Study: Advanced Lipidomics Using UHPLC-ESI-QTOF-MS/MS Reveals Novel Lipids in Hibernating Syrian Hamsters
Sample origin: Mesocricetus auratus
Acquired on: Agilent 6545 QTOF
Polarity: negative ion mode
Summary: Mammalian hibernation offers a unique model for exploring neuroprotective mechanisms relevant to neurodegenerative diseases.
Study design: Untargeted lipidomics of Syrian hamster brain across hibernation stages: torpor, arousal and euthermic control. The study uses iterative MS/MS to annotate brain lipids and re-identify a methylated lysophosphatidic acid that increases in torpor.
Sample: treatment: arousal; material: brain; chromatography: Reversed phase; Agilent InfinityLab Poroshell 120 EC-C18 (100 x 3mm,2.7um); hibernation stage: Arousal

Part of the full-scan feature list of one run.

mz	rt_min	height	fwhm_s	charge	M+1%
451.328	13.96	7.4e2	96	-	-
442.036	13.96	7.2e2	88	-	-
808.775	13.97	1.8e3	9	1	60
482.297	13.97	1.0e3	13	-	-
820.775	14.01	1.1e3	9	1	53
239.127	14.01	7.9e2	8	-	-
858.950	14.04	7.8e2	43	-	-
383.351	14.04	7.2e2	60	-	-
397.225	14.06	8.1e2	267	-	-
842.957	14.07	7.3e2	9	-	-
359.030	14.09	3.6e3	345	-	-
101.060	14.09	9.2e2	65	-	-
118.040	14.09	9.1e2	267	-	-
935.877	14.09	8.6e2	11	-	-
567.002	14.09	6.9e2	14	-	-
389.029	14.10	8.0e2	64	-	-
933.860	14.11	1.5e3	8	-	-
934.870	14.11	1.4e3	9	-	-
577.592	14.12	9.7e2	8	-	-
906.848	14.12	8.3e2	9	1	64
816.959	14.14	1.6e3	312	-	-
181.991	14.14	8.6e2	15	-	-
139.004	14.14	8.0e2	20	-	-
381.231	14.14	7.1e2	32	-	-
366.269	14.14	1.1e3	247	-	-
950.875	14.16	9.2e2	8	1	64
137.024	14.17	7.2e2	11	-	-
341.198	14.18	1.2e3	261	-	-
699.477	14.18	1.1e3	324	-	-
297.151	14.21	4.7e3	345	-	-
403.263	14.21	1.7e3	270	-	-
570.971	14.21	8.9e2	315	-	-
482.297	14.22	9.9e2	8	-	-
832.931	14.23	8.0e2	162	-	-
822.791	14.24	2.2e3	10	1	56
759.999	14.24	7.0e2	52	-	-
401.018	14.24	8.1e2	214	-	-
786.994	14.26	7.3e2	11	-	-
227.200	14.27	2.6e3	355	-	-
413.038	14.29	1.3e3	282	-	-
213.185	14.29	1.2e3	9	-	-
778.593	14.29	8.7e2	34	-	-
605.020	14.29	1.2e3	5	-	-
446.961	14.29	8.1e2	10	-	-
775.972	14.29	7.0e2	64	-	-
183.101	14.30	2.0e3	369	-	-
611.275	14.30	1.1e3	82	-	-
337.203	14.31	1.1e3	64	-	-
180.015	14.31	8.4e2	44	-	-
997.011	14.34	2.2e3	351	-	-
305.055	14.34	9.6e2	11	-	-
181.991	14.34	7.6e2	20	-	-
948.895	14.34	9.1e2	7	-	-
582.369	14.35	9.4e2	37	-	-
221.153	14.35	8.3e2	32	-	-
241.179	14.35	7.5e2	60	-	-
566.995	14.37	7.5e2	2	-	-
270.251	14.38	1.1e3	80	-	-
920.863	14.38	1.1e3	9	1	68
940.953	14.38	7.9e2	3	-	-
552.029	14.38	6.9e2	41	-	-
102.931	14.39	2.4e3	243	-	-
965.893	14.39	7.6e2	9	-	-
964.890	14.41	1.1e3	8	-	-
571.192	14.41	6.9e2	100	-	-
259.998	14.42	7.1e2	29	-	-
537.029	14.43	1.1e3	175	-	-
446.961	14.43	8.0e2	5	-	-
734.962	14.46	8.1e2	54	-	-
364.957	14.46	7.2e2	35	-	-
858.945	14.47	7.2e2	17	-	-
313.237	14.49	7.6e2	82	-	-
279.231	14.49	1.7e3	400	-	-
482.296	14.49	9.2e2	8	-	-
551.008	14.50	3.0e3	4	-	-
785.011	14.50	7.2e2	101	-	-
607.012	14.54	7.6e2	27	-	-
836.806	14.54	8.0e2	9	-	-
127.076	14.54	7.8e2	14	-	-
872.949	14.55	7.4e2	64	-	-
566.998	14.55	7.3e2	5	-	-
910.991	14.55	7.0e2	23	-	-
815.988	14.56	7.2e2	205	-	-
239.127	14.57	7.3e2	123	-	-
828.979	14.58	7.8e2	117	-	-
567.005	14.59	8.2e2	7	-	-
277.027	14.59	2.3e3	344	-	-
180.015	14.61	1.0e3	5	-	-
870.964	14.61	7.4e2	21	-	-
731.012	14.61	6.9e2	5	-	-
962.905	14.62	8.9e2	8	1	63
663.002	14.62	7.9e2	120	-	-
842.963	14.62	7.0e2	40	-	-
482.319	14.63	1.2e3	106	-	-
860.924	14.64	1.1e3	59	-	-
935.884	14.65	7.8e2	6	-	-
978.907	14.67	7.6e2	10	-	-
934.880	14.68	8.3e2	12	-	-
442.036	14.68	8.0e2	147	-	-
321.209	14.68	7.5e2	14	-	-
199.169	14.69	1.3e3	128	-	-
495.440	14.69	7.4e2	111	-	-
132.922	14.70	2.8e3	343	-	-
288.994	14.70	7.4e2	34	-	-
199.096	14.72	7.8e2	68	-	-
523.367	14.72	7.5e2	142	-	-
255.195	14.74	9.1e2	3	-	-
605.022	14.77	1.5e3	95	-	-
117.018	14.77	8.4e2	85	-	-
850.822	14.79	8.9e2	8	-	-
418.325	14.79	7.0e2	52	-	-
523.032	14.79	2.3e3	335	-	-
591.027	14.80	8.0e2	3	-	-
282.952	14.80	7.6e2	30	-	-
446.963	14.81	9.3e2	20	-	-
778.589	14.82	8.1e2	8	-	-
701.033	14.86	7.3e2	181	-	-
393.170	14.87	1.6e3	356	-	-
127.075	14.87	7.5e2	17	-	-
173.080	14.87	7.3e2	18	-	-
801.003	14.87	7.3e2	12	-	-
940.955	14.88	1.0e3	8	-	-
591.020	14.88	8.2e2	12	-	-
121.028	14.89	1.8e3	161	-	-
461.333	14.89	7.9e2	12	-	-
771.016	14.89	1.9e3	324	-	-
116.972	14.92	4.5e3	343	-	-
207.011	14.94	7.0e2	18	-	-
693.278	14.96	9.0e2	121	-	-
949.899	14.96	7.6e2	9	-	-
213.149	14.98	6.9e2	3	-	-
485.001	14.99	1.8e3	330	-	-
313.166	14.99	1.2e3	183	-	-
948.895	14.99	1.0e3	9	-	-
471.280	14.99	7.4e2	182	-	-
992.921	15.00	8.9e2	12	-	-
652.971	15.00	8.2e2	25	-	-
778.594	15.00	7.5e2	14	-	-
241.179	15.00	7.5e2	28	-	-
288.994	15.00	7.0e2	61	-	-
488.969	15.03	8.7e2	180	-	-
398.334	15.03	7.0e2	71	-	-
159.066	15.03	6.9e2	3	-	-
813.007	15.04	1.7e3	322	-	-
319.015	15.05	1.3e3	23	-	-
818.951	15.06	7.2e2	32	-	-
868.993	15.06	7.2e2	104	-	-
113.022	15.08	1.9e3	182	-	-
591.002	15.09	7.9e2	5	-	-
582.368	15.09	7.0e2	14	-	-
379.155	15.09	6.9e2	20	-	-
340.329	15.10	8.0e2	306	-	-
298.155	15.15	1.1e3	340	-	-
387.217	15.15	8.1e2	35	-	-
207.011	15.16	7.1e2	15	-	-
788.965	15.18	7.1e2	65	-	-
687.023	15.19	9.9e2	203	-	-
305.055	15.19	9.0e2	4	-	-
566.027	15.19	7.3e2	61	-	-
858.949	15.19	7.1e2	88	-	-
731.006	15.21	8.4e2	188	-	-
421.202	15.22	1.6e3	356	-	-
820.908	15.23	7.1e2	53	-	-
818.950	15.24	7.3e2	10	-	-
145.049	15.25	7.4e2	11	-	-
619.032	15.29	1.1e3	317	-	-
455.026	15.29	8.9e2	273	-	-
567.000	15.29	7.4e2	10	-	-
241.216	15.30	2.9e3	401	-	-
842.963	15.30	7.5e2	32	-	-
389.029	15.30	7.1e2	193	-	-
870.967	15.30	7.0e2	39	-	-
312.171	15.32	3.2e3	350	-	-
962.911	15.32	8.7e2	9	-	-
139.005	15.32	7.7e2	43	-	-
689.015	15.33	1.4e3	307	-	-
482.296	15.33	7.6e2	5	-	-
758.023	15.34	9.1e2	181	-	-
801.014	15.38	7.2e2	10	-	-
591.024	15.40	7.8e2	27	-	-
353.202	15.41	1.3e3	141	-	-
373.202	15.41	9.2e2	188	-	-
241.179	15.41	8.4e2	12	-	-
305.055	15.42	9.4e2	9	-	-
523.330	15.43	7.4e2	57	-	-
566.027	15.43	7.3e2	161	-	-
388.997	15.43	7.2e2	67	-	-
306.025	15.44	1.7e3	324	-	-
137.024	15.45	7.2e2	14	-	-
790.947	15.46	7.4e2	16	-	-
341.268	15.48	9.8e2	9	-	-
362.980	15.51	1.8e3	343	-	-
729.026	15.51	1.6e3	330	-	-
567.000	15.51	8.0e2	8	-	-
818.946	15.52	7.0e2	9	-	-
788.965	15.52	7.0e2	23	-	-
900.943	15.53	1.2e3	301	-	-
936.998	15.53	7.5e2	164	-	-
778.591	15.55	9.7e2	78	-	-
313.166	15.56	1.1e3	101	-	-
